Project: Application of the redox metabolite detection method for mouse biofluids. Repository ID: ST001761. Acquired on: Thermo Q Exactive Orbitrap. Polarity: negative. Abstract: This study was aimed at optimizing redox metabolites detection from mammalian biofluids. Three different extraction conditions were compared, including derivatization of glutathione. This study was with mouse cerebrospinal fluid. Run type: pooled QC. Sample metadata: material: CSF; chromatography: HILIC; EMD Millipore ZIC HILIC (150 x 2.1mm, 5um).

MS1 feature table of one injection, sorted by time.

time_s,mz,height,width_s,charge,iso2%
350,288.041,5.1e4,4,-,-
350,233.982,3.3e4,4,-,-
350,381.970,3.0e4,4,-,-
350,276.987,3.8e5,4,-,-
350,428.932,2.0e5,4,-,-
350,321.985,1.8e5,3,-,-
350,398.968,1.6e5,3,-,-
350,227.005,1.2e5,3,-,-
350,398.956,1.1e5,5,1,-
350,594.979,1.1e5,4,-,-
350,153.992,9.2e4,6,-,-
350,365.976,8.6e4,4,-,-
350,277.944,6.6e4,4,-,-
350,244.974,5.5e4,6,-,-
350,278.983,5.2e4,4,-,-
350,707.145,5.1e4,9,-,-
350,410.960,4.1e4,6,-,-
350,396.997,4.0e4,5,-,-
350,113.024,3.7e4,21,-,-
350,338.958,3.7e4,6,-,-
350,136.975,2.9e4,10,-,-
350,149.995,2.7e4,12,-,-
350,146.046,2.7e4,7,-,-
352,227.072,5.4e4,13,-,-
352,135.945,2.8e4,16,-,-
353,340.204,4.4e4,51,-,-
353,153.992,4.9e4,6,-,-
353,172.025,4.4e4,13,-,-
353,127.004,4.1e4,12,-,-
353,116.080,3.4e4,33,-,-
353,127.077,3.2e4,7,-,-
355,231.014,3.4e4,6,-,-
355,141.017,3.0e4,6,-,-
356,146.018,3.6e4,6,-,-
356,102.056,3.1e4,7,-,-
356,239.202,2.7e4,13,-,-
357,298.943,5.4e4,3,-,-
357,306.967,3.3e4,4,-,-
358,236.005,2.1e5,28,1,-
358,255.019,8.5e4,6,-,-
358,154.015,8.2e4,42,-,-
358,116.035,4.1e4,27,-,-
358,213.002,4.0e4,13,-,-
358,609.980,3.5e4,19,1,-
358,182.989,2.9e4,6,-,-
359,157.087,9.8e4,155,-,-
359,612.948,7.6e4,19,-,-
359,267.073,7.5e4,19,-,-
359,135.045,7.4e4,6,-,-
359,146.025,5.0e4,16,-,-
359,234.158,4.3e4,6,-,-
359,185.009,4.2e4,7,-,-
359,185.082,3.5e4,6,-,-
359,213.982,3.5e4,10,-,-
359,395.030,3.1e4,6,-,-
359,396.997,2.8e4,12,-,-
359,371.975,2.7e4,7,-,-
361,266.151,4.3e4,33,-,-
361,145.051,3.8e4,12,-,-
362,177.041,3.2e5,40,-,-
362,427.941,2.9e5,4,-,-
362,83.014,2.1e5,13,-,-
362,87.885,1.6e5,7,-,-
362,321.985,1.5e5,4,-,-
362,184.961,1.5e5,6,-,-
362,594.979,1.4e5,4,-,-
362,398.956,1.4e5,9,-,-
362,87.883,1.2e5,7,-,-
362,153.992,1.2e5,12,-,-
362,257.996,9.3e4,4,-,-
362,458.910,9.1e4,6,-,-
362,351.979,9.1e4,4,-,-
362,200.174,8.1e4,77,-,-
362,154.985,8.0e4,7,-,-
362,308.990,7.8e4,4,-,-
362,154.963,7.0e4,6,-,-
362,227.005,6.4e4,4,-,-
362,213.186,6.2e4,27,-,-
362,242.982,5.8e4,4,-,-
362,410.960,5.5e4,6,-,-
362,354.960,5.4e4,6,-,-
362,352.971,5.2e4,6,-,-
362,185.969,5.1e4,10,-,-
362,301.011,4.8e4,3,-,-
362,152.984,4.7e4,7,-,-
362,123.009,4.7e4,12,-,-
362,394.759,4.7e4,4,-,-
362,235.121,4.6e4,3,-,-
362,205.987,4.4e4,9,-,-
362,429.936,3.9e4,6,-,-
362,381.970,3.7e4,4,-,-
362,172.143,3.6e4,25,-,-
362,390.982,3.4e4,27,-,-
362,460.331,3.3e4,3,-,-
362,274.979,3.3e4,13,-,-
362,256.020,3.1e4,5,-,-
362,244.973,3.0e4,3,-,-
362,235.170,3.0e4,4,-,-
362,239.202,2.8e4,6,-,-
363,415.009,8.7e4,15,-,-
